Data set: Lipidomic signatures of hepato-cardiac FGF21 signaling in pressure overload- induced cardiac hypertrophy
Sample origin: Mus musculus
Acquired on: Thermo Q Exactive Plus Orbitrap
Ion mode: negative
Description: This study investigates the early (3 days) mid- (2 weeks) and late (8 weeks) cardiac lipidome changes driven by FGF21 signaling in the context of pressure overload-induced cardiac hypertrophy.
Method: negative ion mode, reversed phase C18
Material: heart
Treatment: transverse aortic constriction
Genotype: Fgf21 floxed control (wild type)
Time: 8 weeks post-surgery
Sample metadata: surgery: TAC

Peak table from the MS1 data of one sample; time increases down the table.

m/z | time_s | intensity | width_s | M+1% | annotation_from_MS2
854.592 | 504 | 4.1e7 | 11 | 53 | PC 38:4, C46H84NO8P [M+HCOO]-
794.570 | 504 | 4.3e5 | 9 | 81 |
724.529 | 505 | 1.1e6 | 17 | 47 | C41H76NO7P [M-H]-
964.419 | 507 | 7.2e5 | 11 | - |
963.424 | 507 | 5.0e5 | 14 | - |
966.420 | 509 | 1.6e6 | 16 | 77 |
969.423 | 509 | 9.5e5 | 15 | 93 |
893.471 | 509 | 4.5e5 | 10 | - |
906.460 | 509 | 7.1e5 | 16 | 60 |
888.471 | 509 | 5.7e5 | 11 | - |
890.465 | 510 | 8.1e6 | 14 | - |
965.421 | 510 | 1.5e6 | 16 | - |
793.548 | 510 | 7.6e6 | 10 | - |
968.420 | 510 | 2.0e6 | 17 | - |
962.420 | 510 | 1.1e6 | 17 | - |
790.540 | 512 | 3.1e8 | 10 | 50 | PE 40:6, C45H78NO8P [M-H]-
891.468 | 512 | 5.1e6 | 13 | 33 |
794.551 | 512 | 1.4e6 | 10 | - |
971.426 | 513 | 4.5e5 | 15 | - |
880.608 | 514 | 7.7e6 | 12 | 51 |
816.555 | 514 | 3.6e6 | 6 | 51 |
788.546 | 514 | 5.9e5 | 11 | 64 |
200.858 | 515 | 4.2e5 | 10 | - |
748.529 | 519 | 1.6e6 | 12 | 50 |
939.470 | 519 | 4.4e5 | 26 | 59 |
892.608 | 521 | 5.2e5 | 9 | 55 | PC 41:6, C49H86NO8P [M+HCOO]-
775.550 | 522 | 1.4e6 | 13 | 44 | PG 36:1, C42H81O10P [M-H]-
156.894 | 522 | 4.6e5 | 9 | - |
204.940 | 524 | 4.9e5 | 9 | - |
862.597 | 526 | 1.6e6 | 9 | 49 |
159.893 | 527 | 5.8e5 | 29 | - |
204.940 | 529 | 6.0e5 | 5 | - |
830.593 | 529 | 4.7e7 | 12 | 50 | PC 36:2, C44H84NO8P [M+HCOO]-
162.892 | 529 | 9.1e5 | 29 | - |
190.887 | 529 | 6.5e5 | 11 | - |
156.894 | 529 | 5.6e5 | 7 | - |
158.081 | 529 | 4.2e5 | 17 | - |
770.572 | 529 | 4.2e5 | 13 | 51 |
202.939 | 529 | 4.2e5 | 20 | - |
161.884 | 530 | 4.3e5 | 14 | 18 |
204.940 | 532 | 5.0e5 | 10 | - |
716.525 | 533 | 2.6e6 | 11 | 42 | PE 34:1, C39H76NO8P [M-H]-
856.609 | 533 | 7.9e5 | 12 | 51 |
190.887 | 534 | 5.8e5 | 25 | - |
736.530 | 540 | 4.3e5 | 10 | 46 |
892.608 | 541 | 3.1e6 | 11 | 57 | PC 41:6, C49H86NO8P [M+HCOO]-
915.469 | 541 | 5.7e5 | 16 | 51 |
200.858 | 541 | 5.1e5 | 5 | - |
789.613 | 543 | 7.9e5 | 14 | 56 | SM 37:1;O2, C42H85N2O6P [M+HCOO]-
180.858 | 543 | 5.4e5 | 15 | - |
866.465 | 544 | 4.3e6 | 9 | 56 |
944.421 | 544 | 1.0e6 | 10 | 50 |
942.421 | 544 | 7.8e5 | 10 | 77 |
766.540 | 545 | 8.4e7 | 11 | 48 |
941.421 | 545 | 6.8e5 | 10 | - |
938.422 | 545 | 5.0e5 | 10 | 51 |
162.892 | 547 | 5.2e5 | 5 | - |
792.556 | 552 | 1.1e7 | 9 | 48 |
336.856 | 555 | 4.1e5 | 14 | 11 |
242.906 | 557 | 6.1e5 | 11 | - |
243.824 | 557 | 5.5e5 | 15 | - |
244.823 | 557 | 5.0e5 | 15 | - |
240.825 | 557 | 4.5e5 | 18 | - |
804.556 | 558 | 1.5e6 | 11 | 46 | C46H79NO8P-
243.899 | 558 | 6.9e5 | 9 | - |
246.824 | 558 | 6.8e5 | 17 | - |
864.614 | 558 | 5.3e5 | 11 | 55 |
159.893 | 560 | 5.0e5 | 16 | - |
788.582 | 563 | 2.2e6 | 10 | 45 |
906.625 | 563 | 5.3e5 | 9 | 57 | PC 42:6, C50H88NO8P [M+HCOO]-
156.894 | 563 | 5.2e5 | 75 | - |
880.608 | 566 | 3.3e6 | 10 | 53 |
742.541 | 570 | 2.9e7 | 11 | 45 |
856.608 | 570 | 3.2e6 | 14 | 49 | PC 38:3, C46H86NO8P [M+HCOO]-
842.465 | 570 | 1.3e6 | 9 | 60 |
818.592 | 570 | 8.6e5 | 19 | 41 |
764.582 | 571 | 4.2e5 | 17 | - | C41H83NO9P-
874.470 | 574 | 5.3e6 | 10 | 56 |
750.545 | 574 | 1.4e6 | 11 | 45 |
952.426 | 574 | 1.1e6 | 10 | 50 |
950.426 | 574 | 9.9e5 | 10 | 70 |
949.426 | 574 | 8.7e5 | 10 | - |
946.426 | 574 | 6.2e5 | 10 | 55 |
774.545 | 574 | 8.4e7 | 10 | 50 |
768.557 | 575 | 6.0e5 | 12 | 54 |
745.611 | 576 | 6.6e5 | 18 | 47 |
948.425 | 576 | 4.1e5 | 10 | - |
923.475 | 577 | 6.1e5 | 14 | 61 |
180.858 | 577 | 5.1e5 | 18 | - |
710.504 | 578 | 5.2e5 | 8 | 52 |
596.526 | 579 | 1.1e7 | 8 | 39 |
800.561 | 579 | 1.4e6 | 10 | 51 |
613.516 | 579 | 1.0e6 | 9 | 34 |
158.974 | 580 | 2.0e6 | 373 | 4 |
804.556 | 582 | 8.5e6 | 10 | 49 | PE 41:6, C46H80NO8P [M-H]-
868.609 | 588 | 1.2e6 | 14 | 62 | PC 39:4, C47H86NO8P [M+HCOO]-
790.598 | 588 | 6.4e5 | 20 | 49 |
242.906 | 594 | 7.7e5 | 40 | - |
243.899 | 596 | 1.7e6 | 18 | - |
244.897 | 597 | 1.3e6 | 21 | - |
245.895 | 597 | 6.6e5 | 19 | - |
199.850 | 597 | 5.5e5 | 39 | - |
198.904 | 597 | 4.8e5 | 22 | - |
200.858 | 598 | 1.8e6 | 43 | - |
243.824 | 598 | 6.6e5 | 42 | 9 |
201.858 | 598 | 4.1e5 | 42 | - |
776.562 | 602 | 2.4e6 | 10 | 48 | C45H80NO7P [M-H]-
780.556 | 603 | 4.5e5 | 13 | 53 |
240.825 | 605 | 6.5e5 | 41 | 7 |
325.185 | 607 | 1.1e6 | 145 | - |
246.824 | 607 | 1.0e6 | 43 | - |
792.556 | 608 | 1.2e7 | 12 | 51 | PE 40:5, C45H80NO8P [M-H]-
244.823 | 611 | 6.4e5 | 43 | - |
700.530 | 613 | 2.1e6 | 12 | 41 | C39H76NO7P [M-H]-
768.556 | 613 | 3.8e6 | 10 | 44 | PE 38:3, C43H80NO8P [M-H]-
844.609 | 613 | 1.1e6 | 13 | 46 | PC 37:2, C45H86NO8P [M+HCOO]-
336.856 | 613 | 5.4e5 | 43 | - |
750.546 | 620 | 1.1e7 | 11 | 47 | C43H78NO7P [M-H]-
882.624 | 620 | 1.0e6 | 12 | 53 |
906.624 | 625 | 1.2e6 | 14 | 64 | PC 42:6, C50H88NO8P [M+HCOO]-
829.645 | 627 | 4.8e5 | 14 | 52 | SM 40:2;O2, C45H89N2O6P [M+HCOO]-
803.630 | 628 | 1.4e7 | 12 | 48 | SM 38:1;O2, C43H87N2O6P [M+HCOO]-
776.561 | 628 | 6.8e6 | 11 | 48 | C45H80NO7P [M-H]-
780.556 | 628 | 2.2e6 | 11 | 47 |
859.588 | 628 | 7.1e5 | 53 | - |
204.940 | 628 | 5.2e5 | 77 | - |
158.081 | 628 | 4.4e5 | 118 | - |
860.591 | 631 | 4.4e5 | 54 | - |
156.894 | 633 | 5.5e5 | 21 | - |
190.887 | 634 | 6.8e5 | 89 | - |
806.593 | 638 | 4.0e6 | 13 | 46 |
200.858 | 638 | 1.2e6 | 17 | - |
246.824 | 639 | 5.4e5 | 15 | - |
243.899 | 641 | 1.2e6 | 13 | - |
242.906 | 641 | 6.3e5 | 17 | - |
244.897 | 641 | 6.3e5 | 10 | - |
245.895 | 641 | 5.1e5 | 11 | - |
818.572 | 641 | 5.6e5 | 10 | - | C47H82NO8P [M-H]-
726.545 | 651 | 5.6e6 | 12 | 44 | C41H78NO7P [M-H]-
855.660 | 651 | 2.7e6 | 12 | 56 | SM 42:3;O2, C47H91N2O6P [M+HCOO]-
156.894 | 654 | 5.3e5 | 12 | - |
832.609 | 655 | 2.3e7 | 18 | 49 |
756.556 | 655 | 4.8e5 | 11 | 51 | PE 37:2, C42H80NO8P [M-H]-
829.645 | 657 | 3.1e6 | 14 | 54 | SM 40:2;O2, C45H89N2O6P [M+HCOO]-
325.185 | 660 | 8.0e5 | 7 | - |
788.561 | 660 | 7.5e5 | 12 | 49 | C46H80NO7P [M-H]-
794.572 | 665 | 1.7e6 | 11 | 50 |
610.542 | 668 | 7.7e5 | 9 | 41 |
818.572 | 670 | 2.2e6 | 12 | 51 | PE 42:6, C47H82NO8P [M-H]-
199.850 | 681 | 5.6e5 | 16 | - |
718.540 | 684 | 9.5e5 | 12 | 48 |
858.624 | 684 | 1.6e6 | 19 | - | PC 38:2, C46H88NO8P [M+HCOO]-
325.185 | 687 | 1.1e6 | 30 | - |
859.627 | 687 | 7.8e5 | 21 | - |
776.561 | 690 | 7.2e5 | 15 | 48 | C45H79NO7P-
817.645 | 696 | 6.2e5 | 14 | 52 |
636.558 | 700 | 5.8e5 | 11 | 43 |
190.887 | 702 | 6.8e5 | 144 | - |
744.556 | 703 | 5.6e6 | 13 | 47 |
161.884 | 703 | 4.1e5 | 149 | - |
162.892 | 708 | 9.6e5 | 215 | - |
243.824 | 708 | 7.6e5 | 115 | - |
199.850 | 708 | 6.6e5 | 37 | - |
245.824 | 708 | 4.5e5 | 116 | - |
201.858 | 708 | 4.5e5 | 114 | - |
242.823 | 708 | 4.2e5 | 117 | - |
244.823 | 709 | 7.3e5 | 116 | - |
187.888 | 709 | 4.6e5 | 162 | - |
794.572 | 720 | 9.9e5 | 11 | 45 | PE 40:4, C45H82NO8P [M-H]-
843.661 | 720 | 5.8e5 | 15 | 52 | SM 41:2;O2, C46H91N2O6P [M+HCOO]-
817.645 | 725 | 3.4e6 | 15 | 47 | SM 39:1;O2, C44H89N2O6P [M+HCOO]-
770.572 | 729 | 6.3e5 | 14 | 50 | PE 38:2, C43H82NO8P [M-H]-
199.850 | 730 | 5.9e5 | 11 | - |
199.850 | 734 | 5.8e5 | 3 | - |
199.850 | 738 | 6.4e5 | 4 | - |
242.906 | 739 | 9.9e5 | 113 | - |
159.893 | 739 | 6.1e5 | 212 | - |
184.889 | 740 | 4.2e5 | 212 | - |
188.887 | 742 | 4.8e5 | 242 | - |
161.884 | 743 | 4.3e5 | 62 | - |
246.824 | 747 | 1.1e6 | 117 | - |
199.850 | 747 | 7.2e5 | 25 | - |
240.825 | 747 | 7.0e5 | 117 | - |
325.185 | 748 | 1.1e6 | 58 | - |
828.593 | 755 | 6.3e5 | 13 | 54 |
778.577 | 755 | 8.7e5 | 12 | 50 |
804.583 | 756 | 1.3e6 | 13 | - |
802.577 | 758 | 9.1e6 | 13 | 52 | C47H82NO7P [M-H]-
843.661 | 758 | 1.3e6 | 17 | 57 | SM 41:2;O2, C46H91N2O6P [M+HCOO]-
204.940 | 758 | 5.1e5 | 85 | - |
846.624 | 758 | 4.2e5 | 31 | 52 | PC 37:1, C45H88NO8P [M+HCOO]-
859.588 | 759 | 4.2e5 | 15 | - |
200.858 | 764 | 2.1e6 | 115 | - |
160.891 | 765 | 6.6e5 | 216 | - |
336.856 | 765 | 6.1e5 | 114 | - |
156.894 | 765 | 5.9e5 | 127 | - |
187.888 | 765 | 5.0e5 | 49 | - |
199.850 | 770 | 6.2e5 | 7 | - |
248.826 | 771 | 4.1e5 | 118 | - |
217.878 | 780 | 5.5e5 | 29 | - |
244.897 | 782 | 4.1e6 | 18 | 5 |
198.903 | 782 | 1.5e6 | 18 | - |
702.545 | 782 | 7.9e5 | 7 | 42 |
243.899 | 783 | 9.4e6 | 13 | - |
245.895 | 783 | 3.5e6 | 13 | - |
247.892 | 783 | 5.2e5 | 11 | - |
728.561 | 787 | 2.7e6 | 5 | 40 |
650.574 | 787 | 5.1e5 | 5 | 41 |
857.676 | 790 | 4.9e7 | 4 | 53 | SM 42:2;O2, C47H93N2O6P [M+HCOO]-
778.576 | 790 | 8.2e6 | 5 | 47 | C45H82NO7P [M-H]-
874.666 | 790 | 1.2e6 | 5 | 54 |
797.658 | 790 | 7.0e5 | 4 | 38 |
971.653 | 790 | 4.6e5 | 5 | 64 |
797.644 | 790 | 4.6e5 | 4 | 41 |
847.648 | 790 | 4.1e5 | 5 | - |
804.592 | 791 | 2.6e6 | 5 | 43 |
745.611 | 791 | 1.8e6 | 7 | 39 |
762.601 | 791 | 1.7e6 | 7 | 49 |
843.593 | 791 | 7.3e5 | 14 | 59 |
725.642 | 791 | 6.8e5 | 7 | 43 |
742.632 | 791 | 6.0e5 | 6 | 52 |
1027.867 | 791 | 4.2e5 | 9 | 104 |
831.661 | 793 | 6.9e7 | 5 | 50 |
848.650 | 793 | 1.9e6 | 7 | 43 |
859.588 | 793 | 1.3e6 | 10 | 67 |
771.641 | 793 | 1.1e6 | 5 | 45 |
729.616 | 793 | 9.6e5 | 11 | 49 |
945.637 | 793 | 7.0e5 | 6 | 54 |
821.632 | 793 | 6.5e5 | 6 | 51 |
771.628 | 793 | 5.6e5 | 5 | 40 |
609.558 | 793 | 5.2e5 | 14 | 47 |
1044.857 | 793 | 4.6e5 | 11 | 63 |
839.620 | 793 | 4.4e5 | 7 | 55 |
980.590 | 793 | 4.9e5 | 5 | 53 |
834.624 | 794 | 1.1e6 | 6 | 52 |
158.081 | 795 | 6.5e5 | 37 | - |
860.639 | 795 | 2.9e6 | 7 | 52 |
754.577 | 797 | 6.1e6 | 4 | 45 | C43H81NO7P-
780.592 | 797 | 1.7e6 | 5 | 51 |
806.608 | 798 | 4.2e5 | 5 | 52 |
846.603 | 800 | 7.0e5 | 5 | 44 | PE 44:6, C49H86NO8P [M-H]-
638.574 | 801 | 6.7e6 | 6 | 45 |
655.564 | 801 | 1.8e6 | 6 | 41 |
752.551 | 801 | 4.2e5 | 4 | - |
746.572 | 803 | 8.8e5 | 6 | 42 |
772.587 | 804 | 3.2e6 | 6 | 48 | PE 38:1, C43H84NO8P [M-H]-
244.897 | 804 | 1.3e6 | 10 | - |
200.858 | 804 | 9.8e5 | 7 | - |
756.592 | 804 | 8.2e5 | 6 | 53 |
198.903 | 804 | 5.5e5 | 10 | - |
246.824 | 804 | 4.7e5 | 16 | - |
178.858 | 804 | 4.5e5 | 17 | - |
828.659 | 805 | 2.1e6 | 5 | - |
854.674 | 805 | 6.8e5 | 4 | - |
690.605 | 807 | 4.1e6 | 6 | - |
243.899 | 809 | 5.9e6 | 11 | - |
664.590 | 809 | 5.3e6 | 5 | 45 |
245.895 | 809 | 2.3e6 | 11 | - |
681.579 | 809 | 1.7e6 | 5 | 41 |
833.677 | 809 | 1.4e6 | 6 | 54 |
886.656 | 809 | 4.8e5 | 8 | 60 | PC 40:2, C48H92NO8P [M+HCOO]-
848.619 | 809 | 4.6e5 | 4 | 48 |
822.603 | 809 | 7.1e5 | 3 | 53 | PE 42:4, C47H86NO8P [M-H]-
871.692 | 811 | 6.4e5 | 4 | 54 | SM 43:2;O2, C48H95N2O6P [M+HCOO]-
845.676 | 813 | 2.5e7 | 5 | 52 |
862.666 | 813 | 1.4e6 | 6 | 45 |
835.648 | 813 | 4.6e5 | 5 | 48 |
798.603 | 816 | 4.1e5 | 4 | 40 |
830.608 | 817 | 8.3e5 | 4 | 47 |
806.608 | 817 | 4.1e5 | 4 | 49 |
325.185 | 818 | 2.2e6 | 53 | - |
198.903 | 821 | 8.7e5 | 13 | - |
652.589 | 822 | 1.5e6 | 4 | 45 |
669.580 | 822 | 4.8e5 | 4 | 37 |
243.899 | 823 | 8.1e6 | 14 | - |
245.895 | 823 | 3.0e6 | 14 | - |
244.897 | 823 | 2.3e6 | 12 | - |
159.893 | 823 | 5.9e5 | 40 | - |
730.577 | 823 | 5.4e5 | 5 | 45 | C41H81NO7P-
247.892 | 823 | 4.8e5 | 14 | - |
246.824 | 823 | 4.7e5 | 16 | - |
842.674 | 823 | 9.6e5 | 4 | 48 |
200.858 | 823 | 8.3e5 | 16 | - |
756.592 | 825 | 4.9e5 | 7 | 44 |
874.700 | 825 | 4.2e5 | 4 | 49 |
678.605 | 827 | 2.7e6 | 4 | 45 |
695.595 | 827 | 1.0e6 | 4 | 38 |
847.693 | 827 | 4.2e5 | 4 | 49 |
876.682 | 830 | 1.4e6 | 7 | 52 |
973.670 | 830 | 4.8e5 | 7 | 61 |
762.601 | 830 | 4.2e5 | 7 | 48 |
859.692 | 831 | 2.5e7 | 5 | 53 |
849.664 | 831 | 4.4e5 | 6 | 51 |
874.634 | 834 | 4.1e5 | 4 | 48 | PE 46:6, C51H90NO8P [M-H]-
709.611 | 837 | 2.2e6 | 5 | 42 |
806.598 | 837 | 5.7e5 | 5 | 61 |
692.621 | 838 | 7.0e6 | 5 | 48 |
297.153 | 838 | 8.2e5 | 69 | - | C16H25O3S-
204.940 | 838 | 6.9e5 | 66 | - |
666.605 | 839 | 1.4e7 | 3 | 46 | C41H80NO5-
683.595 | 839 | 3.9e6 | 3 | 39 |
780.582 | 839 | 7.2e5 | 4 | 49 |
656.576 | 839 | 6.9e5 | 3 | 44 |
856.690 | 841 | 1.8e6 | 4 | 50 |
873.680 | 841 | 5.5e5 | 4 | 46 |
850.634 | 844 | 5.2e5 | 5 | 53 | PE 44:4, C49H90NO8P [M-H]-
914.687 | 844 | 4.2e5 | 7 | 62 | C50H96NO8P [M+HCOO]-
692.621 | 844 | 3.8e6 | 4 | 49 |
709.611 | 844 | 1.4e6 | 4 | 46 |
806.598 | 844 | 4.2e5 | 4 | 63 |
873.708 | 849 | 7.3e5 | 7 | 54 |
246.824 | 851 | 5.6e5 | 47 | - |
201.940 | 854 | 5.2e5 | 89 | - |
697.611 | 856 | 1.8e6 | 3 | 43 |
680.621 | 857 | 6.5e6 | 5 | 43 |
1009.749 | 858 | 8.5e5 | 5 | 67 | C58H106O11P-
243.899 | 860 | 1.4e7 | 37 | - |
245.895 | 860 | 5.3e6 | 30 | - |
244.897 | 860 | 4.8e6 | 10 | 6 |
198.903 | 860 | 1.8e6 | 9 | - |
217.878 | 860 | 1.4e6 | 6 | - |
1028.770 | 860 | 1.1e6 | 4 | 61 |
200.858 | 860 | 8.8e5 | 34 | - |
171.884 | 860 | 7.7e5 | 6 | - |
247.892 | 860 | 7.1e5 | 22 | - |
216.880 | 860 | 6.7e5 | 6 | - |
190.858 | 860 | 5.9e5 | 5 | - |
219.875 | 860 | 5.0e5 | 6 | - |
197.851 | 860 | 4.9e5 | 5 | - |
156.894 | 865 | 5.5e5 | 55 | - |
159.893 | 867 | 5.6e5 | 52 | - |
190.887 | 869 | 5.9e5 | 25 | - |
694.637 | 873 | 8.8e6 | 4 | 44 |
711.627 | 873 | 2.9e6 | 4 | 45 |
808.614 | 873 | 6.5e5 | 4 | 53 |
684.607 | 873 | 4.5e5 | 4 | 51 |
202.939 | 874 | 5.4e5 | 87 | - |
198.941 | 874 | 4.5e5 | 92 | - |
200.858 | 875 | 7.9e5 | 14 | - |
204.940 | 875 | 7.7e5 | 42 | - |
243.899 | 883 | 1.4e7 | 5 | - |
245.895 | 883 | 5.3e6 | 5 | - |
244.897 | 883 | 3.4e6 | 5 | 8 |
180.859 | 883 | 1.4e6 | 10 | - |
198.903 | 883 | 1.3e6 | 5 | - |
178.858 | 883 | 1.1e6 | 9 | - |
217.878 | 883 | 1.0e6 | 5 | - |
177.859 | 883 | 1.0e6 | 7 | - |
174.860 | 883 | 1.0e6 | 7 | - |
216.880 | 883 | 6.9e5 | 5 | - |
247.892 | 883 | 6.4e5 | 5 | - |
171.884 | 883 | 6.4e5 | 5 | - |
190.858 | 883 | 6.3e5 | 5 | - |
182.861 | 883 | 5.8e5 | 7 | - |
179.859 | 883 | 5.6e5 | 10 | - |
210.848 | 883 | 5.6e5 | 7 | - |
207.878 | 883 | 5.2e5 | 6 | - |
209.849 | 883 | 4.6e5 | 11 | - |
182.856 | 883 | 4.5e5 | 8 | - |
212.849 | 885 | 7.4e5 | 10 | - |
206.850 | 885 | 4.1e5 | 10 | - |
1445.951 | 887 | 8.4e5 | 7 | 89 |
1495.966 | 890 | 4.5e6 | 6 | 87 |
747.480 | 890 | 4.2e5 | 5 | 87 |
243.899 | 895 | 6.6e5 | 5 | - |
1471.966 | 897 | 7.9e5 | 4 | 88 |
1421.951 | 898 | 6.7e5 | 5 | 90 |
1447.966 | 901 | 2.5e7 | 5 | 90 |
723.480 | 901 | 1.6e6 | 4 | 95 |
745.611 | 901 | 6.6e5 | 8 | 49 |
1473.981 | 906 | 1.5e6 | 6 | 99 |
1497.981 | 907 | 6.6e5 | 6 | 76 |
174.860 | 909 | 4.6e5 | 5 | - |
177.859 | 911 | 5.9e5 | 6 | - |
325.185 | 911 | 2.5e6 | 105 | - |
243.899 | 914 | 1.5e6 | 6 | - |
245.895 | 914 | 5.4e5 | 6 | - |
177.859 | 914 | 6.1e5 | 5 | - |
1449.982 | 918 | 4.2e6 | 6 | 90 |
1475.997 | 920 | 9.4e5 | 7 | 87 |
159.893 | 929 | 5.5e5 | 61 | - |
1451.997 | 934 | 6.7e5 | 8 | 95 |
325.185 | 935 | 2.4e6 | 5 | - |
204.940 | 948 | 6.6e5 | 10 | - |
325.185 | 950 | 2.9e6 | 29 | - |
198.903 | 960 | 1.1e6 | 16 | - |
209.849 | 960 | 4.7e5 | 38 | - |
243.899 | 961 | 1.2e7 | 16 | - |
245.895 | 961 | 4.6e6 | 11 | - |
244.897 | 961 | 3.1e6 | 15 | - |
172.097 | 961 | 1.3e6 | 212 | 8 |
158.081 | 961 | 1.3e6 | 242 | - |
217.878 | 961 | 1.2e6 | 9 | - |
190.858 | 961 | 7.4e5 | 8 | - |
171.884 | 961 | 6.9e5 | 8 | - |
216.880 | 961 | 6.5e5 | 10 | - |
247.892 | 961 | 6.5e5 | 8 | - |
207.878 | 961 | 5.6e5 | 11 | - |
210.848 | 961 | 5.2e5 | 17 | - |
200.858 | 961 | 5.1e5 | 62 | - |
